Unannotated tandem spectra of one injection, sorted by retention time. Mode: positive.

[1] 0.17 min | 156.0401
55.9346: 74,
56.9630: 100,
87.0218: 22

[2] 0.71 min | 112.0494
53.9396: 6,
55.9336: 100,
57.9338: 13,
58.9332: 5,
59.9303: 3,
67.9334: 10,
68.9315: 11,
69.9314: 7,
71.9263: 13

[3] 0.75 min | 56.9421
55.9335: 100,
56.9465: 4

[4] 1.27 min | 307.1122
77.0412: 16,
82.0645: 59,
85.0287: 83,
91.0528: 46,
105.0724: 49,
128.0634: 64,
132.9064: 72,
163.0501: 28,
169.0927: 100,
211.0847: 38

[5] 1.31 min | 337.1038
59.0489: 17,
71.0622: 22,
77.0419: 28,
107.0790: 100,
109.0734: 20,
155.0625: 13,
179.0094: 23,
181.0816: 22,
200.9114: 15,
230.1028: 32

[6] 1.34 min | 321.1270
78.0355: 100,
91.0558: 50,
106.0659: 88,
112.9257: 82,
117.0710: 39,
134.0971: 91,
144.0831: 61,
145.0945: 57,
165.0771: 61,
186.0926: 29

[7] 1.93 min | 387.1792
51.0163: 3,
65.0306: 3,
77.0295: 49,
79.0450: 36,
80.0463: 4,
91.0430: 7,
93.0587: 3,
103.0414: 15,
105.0578: 100,
106.0598: 8

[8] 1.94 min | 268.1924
65.0313: 24,
66.0374: 29,
77.0296: 51,
80.0403: 22,
91.0434: 37,
117.0444: 19,
118.0517: 63,
128.0437: 21,
167.0537: 100,
168.0619: 64

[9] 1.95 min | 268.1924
65.0298: 28,
77.0286: 91,
80.0388: 34,
91.0426: 44,
117.0445: 18,
118.0522: 63,
154.0458: 21,
167.0522: 100,
168.0608: 75,
182.0699: 19

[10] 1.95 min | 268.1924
77.0291: 60,
91.0427: 57,
92.0465: 32,
118.0512: 83,
119.0544: 32,
129.0515: 36,
140.0415: 38,
141.0502: 40,
167.0536: 100,
168.0592: 90

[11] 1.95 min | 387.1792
51.0155: 2,
65.0295: 5,
77.0300: 33,
79.0452: 37,
80.0477: 4,
91.0469: 3,
103.0427: 18,
104.0460: 3,
105.0576: 100,
106.0611: 5

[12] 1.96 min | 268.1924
77.0298: 84,
80.0386: 31,
90.0353: 21,
91.0436: 31,
106.0503: 31,
118.0519: 57,
129.0538: 27,
167.0538: 100,
168.0642: 50,
169.0655: 28

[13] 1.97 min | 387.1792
51.0148: 4,
69.0231: 5,
77.0305: 51,
78.0330: 8,
79.0457: 53,
91.0443: 12,
93.0613: 4,
103.0430: 32,
105.0575: 100,
106.0617: 19

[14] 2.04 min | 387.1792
65.0303: 6,
77.0290: 33,
79.0452: 50,
80.0469: 4,
85.0156: 3,
91.0430: 14,
93.0609: 2,
103.0419: 26,
105.0579: 100,
106.0596: 9

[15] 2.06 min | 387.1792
51.0172: 5,
77.0301: 47,
78.0345: 6,
79.0452: 51,
80.0492: 3,
88.0104: 6,
91.0432: 9,
103.0437: 26,
105.0583: 100,
106.0612: 8

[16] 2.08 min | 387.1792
53.0317: 3,
65.0313: 3,
77.0300: 41,
78.0320: 5,
79.0450: 37,
91.0436: 8,
103.0420: 16,
104.0441: 4,
105.0583: 100,
106.0619: 11

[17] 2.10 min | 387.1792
65.0493: 5,
77.0529: 30,
78.0569: 4,
79.0692: 30,
80.0720: 4,
91.0707: 6,
103.0738: 19,
104.0747: 6,
105.0897: 100,
106.0930: 6

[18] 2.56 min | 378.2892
55.0536: 27,
93.0562: 51,
107.0584: 27,
119.0584: 14,
167.0717: 100,
168.0801: 20,
169.0812: 15,
183.0882: 19,
184.0974: 48,
195.0913: 16

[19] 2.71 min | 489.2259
55.0527: 3,
77.0378: 10,
79.0539: 19,
91.0549: 11,
103.0537: 5,
105.0695: 100,
106.0715: 10,
119.0498: 4,
208.0990: 3,
221.1074: 4

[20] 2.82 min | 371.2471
157.0885: 13,
158.0950: 5,
181.0868: 3,
182.0944: 7,
184.1102: 16,
325.1667: 6,
326.1724: 3,
337.1631: 3,
339.1852: 100,
340.1880: 24

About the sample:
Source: Antarctic bacteria
Acquired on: Agilent QTOF
Medium: ISP4
Title: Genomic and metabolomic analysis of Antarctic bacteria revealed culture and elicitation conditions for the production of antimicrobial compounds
